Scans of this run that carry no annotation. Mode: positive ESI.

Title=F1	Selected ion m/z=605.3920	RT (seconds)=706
233.129 / 14.9
243.054 / 13.6
249.178 / 14.9
259.101 / 16.3
262.221 / 13.6
357.719 / 17.0
367.306 / 15.6
373.247 / 17.7
392.155 / 13.6
399.747 / 13.6
400.137 / 13.6
403.320 / 14.3
406.360 / 38.7
411.278 / 22.4
437.212 / 13.6
437.236 / 14.3
443.181 / 16.3
446.227 / 13.6
473.300 / 14.9
524.390 / 14.3
525.823 / 22.4
526.851 / 19.0
545.411 / 13.6
546.458 / 27.8
560.317 / 19.0
561.442 / 17.0
587.425 / 35.3
589.146 / 13.6
599.375 / 14.3
605.391 / 100.0
END

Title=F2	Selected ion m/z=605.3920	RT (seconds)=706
171.114 / 32.6
205.142 / 28.1
264.104 / 32.6
289.205 / 37.0
291.119 / 56.2
293.170 / 28.1
296.257 / 45.9
299.084 / 29.6
324.126 / 38.5
349.083 / 35.5
362.277 / 29.6
365.446 / 53.3
388.733 / 29.6
391.070 / 31.1
418.285 / 29.6
427.205 / 29.6
437.233 / 34.0
438.230 / 39.9
447.305 / 32.6
451.253 / 37.0
466.795 / 37.0
472.376 / 32.6
505.817 / 38.5
517.434 / 51.8
524.194 / 28.1
525.247 / 34.0
532.477 / 31.1
559.319 / 34.0
562.457 / 35.5
587.497 / 42.9
603.649 / 38.5
605.395 / 100.0
END

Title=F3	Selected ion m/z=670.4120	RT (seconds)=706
137.091 / 32.7
210.160 / 34.5
283.270 / 43.6
298.299 / 94.6
302.059 / 65.5
392.024 / 60.0
401.030 / 36.4
416.108 / 32.7
428.378 / 32.7
467.219 / 43.6
489.835 / 34.5
556.374 / 58.2
559.317 / 43.6
560.672 / 32.7
573.486 / 43.6
578.383 / 36.4
581.401 / 50.9
586.137 / 100.0
588.351 / 54.6
588.934 / 45.5
590.297 / 41.8
590.581 / 36.4
591.396 / 43.6
601.086 / 38.2
611.462 / 34.5
613.523 / 38.2
614.870 / 83.6
622.376 / 38.2
625.368 / 34.5
630.325 / 36.4
630.883 / 32.7
631.121 / 43.6
END

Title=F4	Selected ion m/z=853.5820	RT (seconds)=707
149.135 / 6.6
232.978 / 6.6
235.151 / 6.3
306.040 / 5.8
332.331 / 5.2
345.196 / 8.1
377.242 / 6.0
418.075 / 4.7
507.286 / 6.3
552.157 / 5.0
552.263 / 5.0
576.492 / 6.3
618.156 / 6.3
624.476 / 4.7
683.361 / 5.5
715.309 / 4.7
721.296 / 5.2
723.227 / 5.5
730.289 / 5.2
736.509 / 5.5
738.238 / 6.3
791.304 / 4.7
807.289 / 7.3
808.328 / 6.8
813.315 / 16.3
837.614 / 6.6
844.537 / 6.3
844.620 / 4.7
846.029 / 5.0
853.591 / 100.0
END

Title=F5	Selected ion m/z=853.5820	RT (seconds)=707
135.921 / 5.3
199.098 / 4.0
251.115 / 3.8
393.216 / 5.9
431.244 / 4.4
493.318 / 4.8
512.400 / 4.0
569.303 / 5.9
583.083 / 4.0
597.009 / 4.6
614.446 / 4.4
615.311 / 13.5
615.339 / 4.0
643.872 / 5.1
706.826 / 6.1
730.398 / 7.8
752.899 / 4.6
787.338 / 3.8
793.581 / 4.2
807.102 / 4.0
809.305 / 4.2
809.537 / 4.6
817.383 / 4.2
820.676 / 6.1
840.024 / 3.8
853.590 / 100.0
END

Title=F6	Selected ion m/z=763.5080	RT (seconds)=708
109.099 / 6.1
133.090 / 8.3
137.098 / 7.2
151.044 / 8.3
170.098 / 5.0
172.132 / 5.0
392.248 / 6.9
431.285 / 5.5
435.250 / 5.8
488.340 / 5.5
489.322 / 5.0
571.236 / 6.3
577.504 / 5.5
579.423 / 5.5
591.480 / 12.7
593.410 / 5.8
607.627 / 5.0
621.480 / 5.2
650.563 / 5.5
671.339 / 5.0
672.361 / 5.0
680.799 / 11.6
692.305 / 12.7
717.347 / 6.3
718.486 / 11.9
745.496 / 5.8
749.147 / 5.8
763.519 / 100.0
END

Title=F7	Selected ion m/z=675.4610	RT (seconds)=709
115.074 / 3.2
151.114 / 3.2
175.127 / 2.8
308.323 / 4.2
356.189 / 5.5
362.173 / 3.1
376.295 / 4.6
389.053 / 2.8
419.229 / 2.7
420.983 / 2.8
421.273 / 2.8
437.865 / 3.1
444.123 / 2.7
454.330 / 4.1
506.176 / 2.7
506.348 / 4.4
507.323 / 11.7
517.386 / 2.7
521.381 / 3.8
535.419 / 4.1
535.463 / 3.7
535.476 / 12.8
544.300 / 2.8
551.337 / 3.7
593.237 / 2.9
601.331 / 10.0
605.414 / 3.7
616.410 / 2.7
635.180 / 2.9
635.236 / 5.5
635.506 / 5.2
638.477 / 2.8
649.424 / 2.9
656.080 / 4.4
657.519 / 3.5
675.465 / 100.0
END

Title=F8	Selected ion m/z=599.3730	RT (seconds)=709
121.102 / 5.0
151.156 / 7.0
173.083 / 5.2
175.093 / 4.7
246.149 / 7.0
255.110 / 5.5
256.036 / 5.0
267.266 / 4.5
284.305 / 8.7
309.193 / 5.5
319.079 / 5.5
327.209 / 5.2
361.143 / 4.5
370.283 / 4.5
388.304 / 6.5
415.156 / 6.5
415.250 / 5.2
466.286 / 12.4
469.253 / 4.7
515.213 / 7.0
517.158 / 5.0
536.355 / 6.2
541.193 / 6.5
544.417 / 4.5
556.319 / 6.7
558.294 / 8.9
564.452 / 8.9
575.283 / 4.7
599.377 / 100.0
END

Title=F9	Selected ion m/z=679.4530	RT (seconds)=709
169.085 / 57.1
177.087 / 42.8
227.209 / 52.4
235.034 / 42.8
244.922 / 50.0
307.164 / 76.2
310.113 / 59.5
313.203 / 69.0
369.147 / 59.5
393.329 / 45.2
397.183 / 42.8
399.309 / 52.4
405.331 / 90.4
424.189 / 83.3
456.371 / 45.2
484.069 / 52.4
493.202 / 73.8
521.302 / 47.6
538.478 / 69.0
545.349 / 47.6
556.019 / 59.5
576.305 / 45.2
582.284 / 52.4
604.298 / 69.0
605.423 / 42.8
607.413 / 61.9
617.412 / 47.6
624.390 / 45.2
631.308 / 42.8
638.391 / 50.0
639.326 / 100.0
640.247 / 45.2
643.430 / 78.5
650.430 / 42.8
660.705 / 42.8
662.335 / 47.6
END

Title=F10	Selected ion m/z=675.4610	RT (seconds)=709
198.996 / 15.8
211.207 / 24.6
215.140 / 11.7
239.130 / 20.5
264.068 / 17.6
284.081 / 12.3
290.177 / 10.6
295.686 / 10.6
300.981 / 11.1
302.290 / 10.6
320.294 / 10.6
345.154 / 18.2
354.340 / 10.6
365.231 / 12.3
376.296 / 18.8
399.159 / 11.7
447.244 / 35.2
450.294 / 14.7
453.157 / 14.7
453.544 / 15.2
487.322 / 15.2
490.247 / 11.1
535.474 / 78.6
545.364 / 13.5
564.183 / 11.1
572.026 / 15.2
611.296 / 11.7
616.367 / 14.1
616.469 / 12.3
619.390 / 18.2
620.332 / 11.7
640.423 / 11.7
644.381 / 26.4
657.474 / 44.0
662.878 / 11.7
675.456 / 100.0
END

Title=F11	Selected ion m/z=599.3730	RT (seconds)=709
58.077 / 8.9
132.041 / 4.2
139.107 / 4.9
183.105 / 4.2
243.946 / 6.8
263.237 / 5.1
273.044 / 6.8
287.160 / 5.9
312.095 / 5.4
324.926 / 14.3
371.175 / 5.4
386.944 / 7.0
415.255 / 10.1
427.774 / 5.1
453.219 / 4.2
479.192 / 4.2
480.361 / 6.5
482.206 / 4.2
487.209 / 6.5
490.136 / 8.0
501.362 / 4.2
512.312 / 5.4
515.367 / 5.1
549.228 / 5.9
571.389 / 4.9
589.882 / 5.6
599.378 / 100.0
END

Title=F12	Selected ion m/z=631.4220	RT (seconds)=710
124.077 / 42.9
133.087 / 47.6
204.079 / 100.0
222.147 / 57.1
223.131 / 52.4
228.057 / 71.4
242.941 / 42.9
352.249 / 45.2
370.170 / 50.0
422.869 / 59.5
430.731 / 57.1
439.240 / 59.5
471.306 / 42.9
483.367 / 80.9
531.272 / 54.8
545.275 / 45.2
569.683 / 47.6
577.224 / 45.2
585.405 / 47.6
590.391 / 42.9
592.324 / 45.2
592.906 / 61.9
END

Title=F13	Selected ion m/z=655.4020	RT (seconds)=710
100.111 / 16.3
120.044 / 29.8
121.100 / 17.8
181.083 / 13.5
217.123 / 15.6
221.106 / 23.4
223.060 / 12.8
229.770 / 20.6
230.155 / 14.2
253.149 / 19.2
257.204 / 12.8
264.158 / 12.8
308.123 / 29.1
317.158 / 18.5
373.115 / 19.9
397.239 / 14.9
398.187 / 17.0
399.360 / 12.8
401.260 / 12.8
423.099 / 12.8
429.089 / 14.9
446.204 / 12.8
456.302 / 12.8
483.360 / 12.8
556.333 / 17.0
557.940 / 12.8
564.408 / 14.2
570.404 / 17.0
580.003 / 14.9
614.377 / 23.4
620.596 / 12.8
639.447 / 27.0
655.400 / 100.0
END

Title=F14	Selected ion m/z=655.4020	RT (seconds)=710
59.052 / 39.1
81.071 / 45.7
275.131 / 43.5
315.108 / 39.1
389.260 / 43.5
389.361 / 60.9
424.389 / 41.3
429.281 / 54.4
435.451 / 39.1
509.894 / 39.1
517.253 / 100.0
532.324 / 78.3
540.203 / 58.7
578.104 / 52.2
591.379 / 39.1
598.206 / 54.4
613.265 / 45.7
620.197 / 71.8
637.384 / 58.7
644.845 / 39.1
END

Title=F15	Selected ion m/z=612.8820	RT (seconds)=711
89.056 / 24.0
89.068 / 25.3
109.099 / 26.7
121.100 / 28.0
152.958 / 24.0
209.115 / 29.3
220.172 / 24.0
311.110 / 30.7
347.045 / 28.0
353.152 / 25.3
370.299 / 24.0
378.220 / 25.3
405.204 / 60.0
406.161 / 25.3
413.346 / 41.3
415.254 / 25.3
447.466 / 57.3
452.274 / 30.7
456.274 / 30.7
473.325 / 24.0
475.296 / 25.3
524.461 / 26.7
526.346 / 24.0
534.213 / 48.0
535.892 / 24.0
545.331 / 26.7
552.486 / 100.0
558.271 / 54.7
572.399 / 37.3
573.274 / 32.0
595.406 / 24.0
END

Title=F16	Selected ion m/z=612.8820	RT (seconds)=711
79.055 / 26.8
89.060 / 20.9
107.083 / 25.6
123.083 / 23.3
131.068 / 23.3
137.139 / 57.0
175.150 / 40.7
185.098 / 20.9
191.102 / 22.1
227.882 / 23.3
239.089 / 25.6
245.070 / 34.9
255.214 / 24.4
281.180 / 100.0
283.182 / 24.4
291.191 / 22.1
297.243 / 20.9
321.051 / 22.1
372.293 / 34.9
382.206 / 26.8
391.137 / 22.1
411.836 / 25.6
415.239 / 24.4
424.865 / 23.3
471.351 / 20.9
473.353 / 22.1
492.047 / 40.7
495.366 / 38.4
524.474 / 22.1
528.224 / 26.8
529.270 / 52.3
574.683 / 23.3
577.378 / 47.7
595.443 / 20.9
596.404 / 22.1
END

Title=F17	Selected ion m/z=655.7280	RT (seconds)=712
72.081 / 52.6
87.081 / 52.6
111.112 / 50.0
162.077 / 73.7
175.130 / 100.0
210.154 / 60.5
231.093 / 50.0
314.706 / 78.9
316.188 / 63.1
334.252 / 52.6
395.307 / 52.6
444.259 / 47.4
454.829 / 47.4
483.353 / 60.5
489.318 / 60.5
502.945 / 81.6
519.404 / 63.1
529.227 / 50.0
558.436 / 47.4
570.155 / 47.4
602.398 / 68.4
609.284 / 50.0
628.010 / 55.3
637.365 / 52.6
649.286 / 65.8
END

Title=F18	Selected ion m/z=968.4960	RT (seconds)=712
246.144 / 9.3
300.181 / 4.5
412.344 / 4.5
527.281 / 5.0
537.382 / 4.8
568.234 / 8.0
672.944 / 6.5
740.118 / 6.3
765.212 / 4.5
776.808 / 7.3
833.037 / 7.8
854.524 / 5.0
866.386 / 5.0
916.512 / 5.0
923.446 / 8.3
928.951 / 8.5
937.575 / 7.3
950.541 / 6.3
951.431 / 6.0
968.501 / 100.0
END

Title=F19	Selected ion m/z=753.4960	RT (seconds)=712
140.072 / 55.0
146.991 / 100.0
198.981 / 55.0
251.161 / 50.0
255.097 / 67.5
339.236 / 62.5
356.210 / 62.5
378.304 / 52.5
406.204 / 45.0
423.398 / 65.0
476.315 / 45.0
487.696 / 52.5
501.828 / 100.0
502.270 / 50.0
523.262 / 47.5
525.287 / 52.5
553.362 / 82.5
570.360 / 55.0
589.926 / 47.5
590.522 / 47.5
606.501 / 62.5
611.509 / 50.0
636.308 / 45.0
641.175 / 45.0
656.461 / 65.0
696.360 / 45.0
701.074 / 57.5
708.445 / 47.5
713.114 / 45.0
717.484 / 50.0
722.454 / 62.5
END

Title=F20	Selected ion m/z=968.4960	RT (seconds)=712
115.112 / 25.3
245.226 / 36.0
303.160 / 32.0
325.138 / 28.0
496.308 / 24.0
565.154 / 52.0
578.844 / 50.7
605.691 / 48.0
607.225 / 25.3
618.356 / 50.7
629.288 / 26.7
629.324 / 25.3
679.178 / 25.3
705.075 / 37.3
712.020 / 33.3
813.688 / 24.0
846.858 / 24.0
909.657 / 26.7
924.396 / 29.3
945.682 / 24.0
952.494 / 25.3
958.001 / 29.3
959.404 / 36.0
968.496 / 100.0
END

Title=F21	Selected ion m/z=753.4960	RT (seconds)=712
99.009 / 5.5
133.087 / 4.9
147.096 / 6.0
164.001 / 6.0
179.085 / 4.9
248.058 / 5.5
299.032 / 6.0
347.189 / 5.5
373.294 / 8.2
391.244 / 4.9
391.769 / 5.7
392.320 / 6.3
394.115 / 6.8
406.135 / 5.5
462.242 / 9.6
473.913 / 4.9
482.667 / 5.5
485.344 / 6.0
554.210 / 6.3
554.351 / 5.2
565.276 / 7.4
571.459 / 7.4
573.219 / 11.2
574.463 / 4.9
605.235 / 7.9
611.517 / 5.5
612.941 / 6.3
627.161 / 5.5
662.507 / 9.0
691.367 / 6.0
695.392 / 5.5
737.280 / 7.4
740.884 / 6.5
753.493 / 100.0
END

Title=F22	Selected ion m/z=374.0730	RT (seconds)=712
65.041 / 8.0
73.043 / 4.8
73.048 / 12.6
74.047 / 4.8
105.066 / 7.7
128.056 / 6.4
139.086 / 5.9
153.075 / 5.6
165.073 / 4.8
173.063 / 5.3
175.114 / 4.8
177.072 / 9.0
201.089 / 5.6
229.193 / 4.8
229.203 / 5.1
240.227 / 4.8
244.956 / 5.6
247.190 / 8.8
266.999 / 60.1
267.016 / 9.6
267.925 / 4.8
268.003 / 100.0
268.969 / 5.3
268.994 / 24.3
269.010 / 23.8
269.989 / 5.3
270.004 / 26.9
271.003 / 6.1
283.049 / 6.4
287.182 / 6.1
291.822 / 5.3
304.175 / 14.4
319.252 / 4.8
333.272 / 5.3
356.089 / 8.8
357.096 / 40.2
END

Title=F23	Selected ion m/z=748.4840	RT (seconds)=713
235.138 / 11.4
423.329 / 10.8
439.311 / 12.0
463.850 / 15.7
471.276 / 13.9
514.221 / 15.7
539.296 / 12.0
541.737 / 15.1
544.246 / 14.5
563.369 / 12.6
577.379 / 10.8
579.252 / 10.8
581.172 / 12.0
593.612 / 12.6
601.272 / 10.8
605.098 / 10.8
606.413 / 16.9
607.462 / 11.4
620.437 / 10.8
631.226 / 24.1
649.491 / 19.9
654.255 / 12.0
663.423 / 11.4
686.399 / 12.6
687.448 / 10.8
696.507 / 22.9
705.901 / 12.0
709.322 / 36.1
710.130 / 10.8
741.402 / 11.4
748.475 / 100.0
END

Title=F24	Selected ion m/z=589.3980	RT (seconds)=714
107.090 / 49.1
108.086 / 30.0
188.123 / 19.1
205.183 / 24.6
229.122 / 31.8
248.174 / 22.7
251.230 / 20.0
259.138 / 25.5
271.108 / 20.0
282.287 / 40.0
310.156 / 25.5
366.270 / 19.1
373.145 / 47.3
397.248 / 18.2
439.191 / 20.0
443.320 / 21.8
444.348 / 27.3
456.050 / 22.7
467.690 / 20.9
475.298 / 18.2
501.404 / 24.6
504.465 / 22.7
507.347 / 26.4
541.541 / 24.6
549.239 / 39.1
553.880 / 100.0
555.372 / 32.7
589.390 / 56.5
END

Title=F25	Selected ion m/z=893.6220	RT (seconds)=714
263.165 / 41.2
326.940 / 37.3
335.108 / 35.3
379.216 / 100.0
425.183 / 49.0
528.738 / 41.2
554.375 / 58.8
578.525 / 41.2
598.710 / 60.8
602.413 / 35.3
698.878 / 35.3
713.148 / 43.2
725.177 / 47.1
732.233 / 47.1
750.308 / 41.2
757.656 / 37.3
784.758 / 37.3
795.391 / 70.6
803.318 / 45.1
829.329 / 35.3
831.673 / 39.2
847.535 / 39.2
850.517 / 35.3
862.390 / 49.0
877.495 / 35.3
END

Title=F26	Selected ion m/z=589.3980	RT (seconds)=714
59.062 / 15.8
132.104 / 17.2
135.120 / 12.9
149.021 / 12.9
195.082 / 21.6
265.197 / 23.7
294.858 / 13.6
308.160 / 17.2
309.340 / 52.4
360.163 / 20.8
370.169 / 17.9
371.242 / 14.4
392.321 / 28.0
431.235 / 21.6
435.049 / 18.7
492.469 / 15.1
530.395 / 15.1
544.326 / 20.8
545.329 / 17.9
553.359 / 17.9
554.376 / 38.1
556.982 / 17.2
557.809 / 30.9
572.392 / 15.8
575.042 / 14.4
587.559 / 14.4
589.401 / 100.0
END

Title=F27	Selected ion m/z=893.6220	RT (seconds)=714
189.113 / 3.0
249.117 / 3.0
307.135 / 2.8
321.135 / 3.1
363.282 / 2.8
427.242 / 2.8
484.202 / 3.7
566.471 / 2.7
655.398 / 5.5
696.817 / 3.4
703.365 / 3.9
703.626 / 4.3
719.254 / 3.1
740.997 / 3.6
744.615 / 2.7
747.524 / 3.7
748.491 / 2.7
786.446 / 3.9
788.340 / 3.6
803.311 / 3.1
811.934 / 2.8
812.862 / 3.6
831.480 / 3.3
844.271 / 2.7
847.385 / 3.9
876.397 / 3.4
878.882 / 3.4
893.622 / 100.0
END

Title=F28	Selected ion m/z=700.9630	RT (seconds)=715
87.079 / 3.6
126.059 / 3.6
147.105 / 3.8
189.156 / 3.8
231.191 / 4.8
237.200 / 11.5
258.148 / 3.8
263.091 / 7.6
265.138 / 3.8
281.241 / 4.8
283.092 / 7.2
309.201 / 6.6
320.192 / 6.6
330.237 / 4.0
348.113 / 5.0
352.184 / 4.6
366.138 / 4.2
369.789 / 3.8
421.320 / 4.8
423.140 / 4.4
437.751 / 6.0
504.070 / 4.6
515.889 / 7.8
532.898 / 4.0
560.966 / 4.8
561.484 / 7.6
584.886 / 8.1
601.862 / 3.8
607.125 / 4.0
617.494 / 4.2
641.422 / 4.6
654.390 / 3.8
656.399 / 4.4
657.399 / 4.8
684.393 / 4.8
700.967 / 100.0
END

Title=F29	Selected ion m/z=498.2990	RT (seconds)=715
107.972 / 12.2
134.105 / 3.3
163.120 / 3.6
182.086 / 4.1
232.145 / 7.2
233.163 / 3.9
238.217 / 3.3
259.086 / 3.3
282.183 / 3.9
285.186 / 9.1
298.291 / 4.1
311.231 / 6.4
311.250 / 14.0
313.235 / 6.6
314.215 / 3.1
326.225 / 3.1
327.220 / 2.9
327.259 / 3.3
346.210 / 2.9
352.258 / 6.2
353.257 / 16.7
355.220 / 19.0
355.237 / 9.0
356.229 / 8.0
364.265 / 2.9
370.255 / 100.0
371.253 / 19.0
371.272 / 10.0
375.059 / 4.3
396.299 / 7.7
396.312 / 3.0
397.334 / 3.9
437.322 / 3.8
451.321 / 3.0
452.328 / 12.5
458.311 / 7.6
END

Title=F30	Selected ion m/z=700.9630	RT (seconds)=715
137.096 / 7.8
148.107 / 10.8
167.065 / 10.8
177.108 / 10.8
257.248 / 8.2
269.060 / 7.8
270.118 / 10.4
348.173 / 9.1
375.263 / 13.0
409.194 / 9.5
414.336 / 9.1
457.285 / 10.4
460.343 / 15.6
474.294 / 9.1
495.241 / 8.7
504.307 / 7.8
505.460 / 8.7
554.851 / 8.7
561.485 / 37.3
566.347 / 8.7
601.407 / 9.1
603.526 / 9.5
617.345 / 8.7
646.590 / 11.3
695.439 / 7.8
700.969 / 100.0
END

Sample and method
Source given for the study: cover crops
Preparation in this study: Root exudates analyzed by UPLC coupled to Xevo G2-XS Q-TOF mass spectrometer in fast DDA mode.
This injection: material: root exudate
Dataset: CoverCrop RootExudates LCMS/MS DDA
